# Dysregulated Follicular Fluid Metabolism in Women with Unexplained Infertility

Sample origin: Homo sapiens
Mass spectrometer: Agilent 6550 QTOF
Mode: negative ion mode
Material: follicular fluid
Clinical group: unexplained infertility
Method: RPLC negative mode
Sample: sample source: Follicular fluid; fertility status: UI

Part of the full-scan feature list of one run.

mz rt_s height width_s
312.8775 148 4.4e2 10
238.0875 149 9.8e2 39
229.0486 149 8.7e2 50
158.9164 149 7.7e2 78
240.9849 149 4.3e2 13
187.0935 149 3.9e2 11
320.9789 149 3.6e2 12
349.0985 149 3.5e2 21
354.9966 150 5.1e2 9
256.7656 150 4.6e2 17
158.9820 150 4.4e2 12
318.9760 150 4.1e2 17
346.8843 153 9.3e2 37
209.8290 153 6.0e2 34
146.9826 153 5.5e2 87
304.9779 153 4.8e2 17
278.9369 153 3.6e2 6
141.8655 154 8.4e2 10
254.9336 154 5.9e2 29
390.9934 154 5.8e2 9
178.9888 154 5.3e2 10
159.8535 155 8.5e2 17
246.9215 155 7.2e2 69
192.8822 155 4.7e2 15
316.9977 155 4.2e2 16
319.0496 155 3.9e2 7
312.9076 155 3.8e2 7
184.9458 156 1.1e3 85
162.9961 156 8.1e2 16
176.8300 156 7.6e2 11
208.8980 156 7.3e2 73
194.9024 156 5.5e2 5
348.8812 156 5.2e2 78
300.9849 156 4.7e2 10
256.9819 156 3.7e2 14
114.9300 156 3.4e2 15
405.0044 156 2.9e2 17
262.7782 157 1.0e3 211
210.8366 157 7.9e2 18
353.0015 157 6.2e2 14
112.9024 157 5.6e2 69
200.9945 157 4.7e2 13
103.9168 157 4.6e2 28
332.9125 157 4.4e2 30
257.9199 157 4.1e2 9
288.8705 157 3.6e2 49
158.9489 157 3.2e2 15
213.0168 158 2.2e3 83
215.0020 158 7.4e2 15
202.8225 158 5.2e2 28
271.0159 158 5.2e2 13
340.9922 158 4.7e2 8
358.9881 158 4.5e2 17
175.8361 158 4.2e2 10
230.9860 159 1.0e3 5
218.9249 159 9.6e2 17
280.9350 159 6.3e2 8
319.0547 159 4.4e2 13
190.8872 159 4.2e2 29
196.9992 159 3.0e2 8
406.8961 160 1.0e3 48
218.9837 160 7.8e2 83
210.9447 160 7.4e2 54
144.0422 160 5.7e2 29
169.0055 160 5.1e2 8
272.9018 160 4.8e2 31
308.9906 160 4.3e2 16
317.8248 160 4.0e2 41
275.8185 160 3.7e2 7
278.9366 160 3.1e2 11
172.9224 161 1.2e3 214
256.9513 161 5.3e2 10
174.9944 161 3.9e2 16
270.8551 161 3.6e2 12
211.9984 161 3.5e2 9
273.0117 161 3.5e2 10
154.8948 162 5.3e3 219
330.9140 162 2.6e3 121
150.8571 162 1.2e3 44
208.8406 162 6.2e2 55
232.9802 162 5.1e2 35
236.8929 162 4.7e2 20
286.8729 162 3.4e2 9
129.0516 162 3.3e2 10
193.0836 162 3.3e2 14
392.9816 162 3.0e2 9
156.8917 164 3.6e3 224
174.9184 164 1.5e3 211
180.9796 164 9.3e2 19
159.8419 164 6.7e2 9
135.8938 164 5.3e2 38
228.8385 164 5.3e2 9
120.9341 164 4.2e2 44
266.9857 165 5.5e2 5
280.9311 165 5.2e2 10
241.1043 165 4.6e2 14
158.9759 165 3.9e2 10
180.9838 166 1.1e3 50
215.0075 166 8.7e2 12
296.9934 166 5.6e2 9
130.9216 166 4.9e2 95
202.9564 166 3.9e2 14
212.8354 166 3.6e2 12
172.9535 167 1.2e3 90
167.0120 167 9.8e2 22
141.8638 167 7.5e2 9
196.9397 167 4.8e2 25
186.8690 168 9.9e2 45
220.9792 168 7.1e2 45
254.9807 168 5.9e2 14
143.8634 168 4.7e2 19
260.9242 168 4.4e2 26
148.8595 169 4.5e3 211
216.9865 169 7.5e2 39
220.9814 169 7.0e2 12
178.9743 169 7.0e2 12
394.0637 169 5.7e2 45
252.9377 169 5.3e2 58
306.9331 169 5.3e2 61
212.8905 169 5.2e2 10
110.9220 169 4.7e2 11
222.9922 169 4.0e2 8
349.0988 169 4.0e2 11
362.9878 169 3.4e2 16
142.9128 169 3.4e2 23
344.9920 169 3.0e2 7
350.0761 170 7.0e2 49
270.9751 170 5.1e2 8
250.8987 170 5.0e2 32
268.9088 170 4.9e2 30
176.9937 170 4.7e2 19
229.8692 170 4.5e2 13
351.0036 171 6.2e2 10
334.9914 171 5.6e2 9
262.0118 171 4.8e2 38
256.7654 171 4.3e2 12
215.8637 171 4.0e2 10
198.9964 171 3.9e2 13
222.9201 171 3.8e2 8
274.9903 171 3.5e2 9
187.8689 172 5.0e2 18
332.9100 172 4.5e2 7
202.9906 172 4.3e2 35
246.9765 172 3.7e2 17
280.9346 173 6.2e2 48
324.9884 173 5.2e2 10
181.8338 173 4.3e2 22
193.0827 173 3.9e2 22
185.1135 173 3.5e2 12
168.9442 177 8.7e2 49
246.9212 177 7.0e2 68
210.8384 177 6.8e2 95
266.7939 177 6.4e2 15
204.8203 177 5.9e2 110
240.9863 177 5.7e2 27
172.8771 177 5.2e2 19
181.8934 177 5.0e2 19
290.9893 177 4.0e2 7
225.1076 177 4.0e2 23
209.0003 177 3.6e2 12
200.9923 177 2.8e2 14
192.9276 178 9.4e2 30
208.9795 178 4.8e2 22
230.9996 178 4.0e2 13
126.8999 178 3.7e2 22
158.9158 179 6.3e2 60
315.8290 179 5.4e2 21
286.9874 179 5.0e2 26
270.8585 179 4.5e2 19
243.0290 179 4.4e2 11
338.9901 179 4.2e2 24
256.9987 179 3.5e2 11
134.8902 180 2.9e3 63
159.8557 180 5.8e2 11
352.9968 180 4.8e2 18
215.0271 180 4.7e2 23
256.9493 180 4.3e2 17
332.9887 180 3.5e2 13
221.1142 180 3.0e2 11
276.9848 181 5.4e2 19
226.9910 181 5.2e2 5
206.9856 181 4.4e2 8
202.9126 181 4.2e2 29
317.8253 181 4.0e2 24
258.7593 181 3.7e2 11
298.8994 181 2.6e2 15
203.7943 183 1.5e3 224
248.9889 183 6.2e2 18
250.8975 183 5.9e2 55
173.8381 183 5.7e2 58
260.9187 183 4.4e2 12
216.9190 183 3.5e2 13
140.9925 183 3.4e2 10
322.7348 183 3.0e2 16
154.9448 184 1.4e3 71
178.9743 184 6.8e2 41
265.8443 184 6.6e2 89
178.9892 184 5.7e2 36
208.8991 184 5.5e2 29
272.9939 184 4.3e2 12
250.9890 184 3.6e2 38
368.9929 184 3.6e2 6
447.0857 184 3.6e2 22
144.9884 184 2.9e2 10
154.9876 185 6.2e2 21
263.0049 185 5.9e2 20
312.9043 185 5.7e2 16
244.9817 185 5.1e2 35
166.9902 185 4.8e2 16
296.9461 185 4.5e2 12
360.9954 185 3.7e2 13
144.0664 185 3.1e2 13
194.9023 187 5.0e2 26
120.9338 187 4.0e2 42
372.9286 187 3.6e2 13
326.9900 187 3.3e2 11
241.1039 187 2.6e2 17
351.0091 190 8.1e2 32
261.8080 190 7.5e2 80
270.9788 190 5.6e2 23
190.8885 190 4.3e2 17
376.9822 190 4.3e2 12
272.9014 190 4.2e2 38
194.9246 190 3.9e2 15
291.0018 190 3.8e2 15
321.0958 190 3.7e2 17
190.9895 190 3.5e2 33
374.9809 190 3.5e2 16
254.7646 191 3.2e2 27
180.9856 192 8.9e2 7
158.9465 192 6.5e2 21
128.9933 192 4.7e2 14
164.9942 192 4.1e2 15
238.8893 192 3.6e2 6
348.9792 192 3.6e2 15
336.0607 192 3.2e2 16
207.0368 193 7.7e2 15
254.9353 193 6.8e2 89
234.8557 193 5.6e2 12
258.9735 193 5.0e2 10
304.9817 193 3.9e2 17
330.9817 193 3.2e2 9
252.8907 193 3.0e2 9
103.9165 195 7.8e2 12
187.0547 195 7.5e2 18
276.9885 195 5.2e2 16
182.9842 195 4.7e2 71
279.8504 195 4.4e2 15
232.9235 196 8.1e2 19
236.9929 196 5.0e2 9
306.9965 196 4.3e2 25
316.9829 196 4.1e2 10
288.8697 196 3.5e2 12
181.8938 197 3.4e2 9
234.9270 199 1.3e3 57
406.8951 199 9.5e2 67
121.0266 199 7.4e2 33
300.9883 199 5.3e2 21
222.9982 199 4.8e2 17
111.0046 199 4.2e2 12
279.0000 199 3.6e2 13
174.9976 199 3.4e2 12
152.9944 199 3.3e2 12
194.9845 200 5.8e2 59
282.9750 200 5.7e2 17
229.0492 200 5.6e2 15
370.9926 200 3.9e2 23
392.9938 200 3.6e2 11
216.9147 200 3.6e2 13
144.9900 200 3.0e2 8
143.8620 203 7.4e2 12
192.8833 203 6.0e2 67
112.9029 203 4.6e2 43
314.9874 203 4.2e2 10
321.0905 203 3.8e2 16
144.0426 203 3.2e2 12
270.9040 204 1.3e3 120
172.9534 204 9.9e2 66
346.8813 204 8.2e2 7
232.9205 204 7.9e2 24
302.9833 204 5.2e2 25
339.0016 204 4.5e2 20
225.1088 204 3.6e2 15
290.9956 204 3.6e2 15
334.9906 204 3.5e2 13
140.9900 204 2.9e2 12
238.9905 205 4.4e2 14
320.7366 205 3.9e2 34
110.9051 207 1.1e3 45
194.9031 207 6.7e2 16
258.9930 207 5.0e2 11
271.0150 207 4.2e2 15
390.9942 207 4.1e2 48
208.9786 207 3.9e2 12
276.9267 207 3.6e2 21
212.8348 207 3.3e2 16
132.8788 208 1.7e3 9
230.9518 208 9.3e2 142
226.9899 208 4.8e2 18
250.9912 208 4.3e2 13
224.9932 209 7.5e2 28
168.9415 209 7.4e2 12
210.9453 209 6.1e2 11
210.9276 209 5.8e2 11
268.9806 209 5.2e2 18
332.9121 209 4.8e2 65
348.9955 209 3.8e2 10
208.8393 211 5.5e2 51
257.9209 211 4.5e2 26
130.9207 211 3.9e2 12
137.0202 211 3.8e2 41
230.8345 211 3.6e2 9
159.8422 212 9.6e2 72
186.9997 212 7.6e2 29
230.9862 212 7.5e2 11
135.8904 212 5.8e2 11
289.0001 212 4.8e2 13
297.8160 212 4.3e2 18
152.9914 212 2.9e2 7
170.8796 213 6.0e2 32
228.9556 213 5.8e2 42
244.9790 213 5.8e2 11
141.8863 216 1.5e3 224
158.8886 216 1.1e3 211
128.9929 216 5.2e2 40
315.8304 216 4.6e2 14
312.9088 216 4.5e2 13
370.9861 216 4.2e2 13
190.8881 216 4.2e2 21
252.8939 216 3.4e2 24
186.0514 217 5.9e3 54
208.9298 217 1.1e3 90
204.8206 217 5.4e2 23
268.9093 217 4.8e2 30
260.9244 217 4.3e2 49
230.8436 217 4.1e2 13
143.0652 219 2.7e3 57
408.8945 219 3.4e2 17
281.1008 221 9.4e2 54
296.9895 221 6.0e2 17
301.0040 221 3.5e2 15
264.8498 221 3.5e2 20
220.9787 223 7.5e2 40
236.9914 223 4.3e2 11
289.0036 223 3.4e2 9
200.9166 224 8.9e2 173
236.8930 224 6.1e2 10
246.0918 224 5.9e2 35
210.8359 224 5.8e2 30
208.8988 224 5.5e2 26
257.9196 224 5.1e2 29
196.8707 224 3.4e2 7
259.9169 224 3.2e2 14
324.9858 225 6.9e2 18
356.9897 225 6.0e2 30
279.8523 225 5.7e2 30
206.9973 225 5.7e2 15
193.0834 225 5.6e2 19
312.9029 225 5.4e2 21
198.9967 225 5.4e2 17
215.0277 225 4.6e2 26
136.8591 225 4.6e2 17
422.9971 225 4.2e2 19
356.9146 225 3.2e2 18
212.8840 225 2.9e2 16
218.9262 228 1.0e3 56
239.0848 228 9.1e2 28
131.8863 228 6.9e2 91
178.9726 228 6.2e2 13
272.9946 228 5.5e2 17
214.9229 228 5.0e2 32
266.7948 228 4.8e2 22
294.9776 228 4.6e2 15
260.8100 228 3.5e2 26
315.8258 228 3.5e2 24
410.9758 228 3.3e2 14
258.9159 231 1.4e3 144
159.8466 231 6.6e2 15
300.9858 231 6.1e2 24
270.9807 231 4.6e2 10
296.9467 231 4.0e2 25
148.9466 231 3.9e2 33
198.8037 232 3.8e3 433
321.0949 232 7.8e2 42
260.7827 232 7.7e2 53
246.9959 232 6.2e2 40
333.1050 232 5.8e2 24
256.7626 232 5.3e2 22
259.0209 232 4.2e2 10
144.0428 232 4.2e2 24
203.0786 232 3.9e2 32
368.9861 232 3.9e2 16
171.0985 232 3.3e2 18
264.7756 235 8.4e2 130
162.9970 235 7.8e2 50
248.9897 235 6.8e2 34
186.9960 235 6.2e2 15
423.0545 235 6.1e2 66
291.1187 235 4.1e2 18
181.8931 235 4.0e2 9
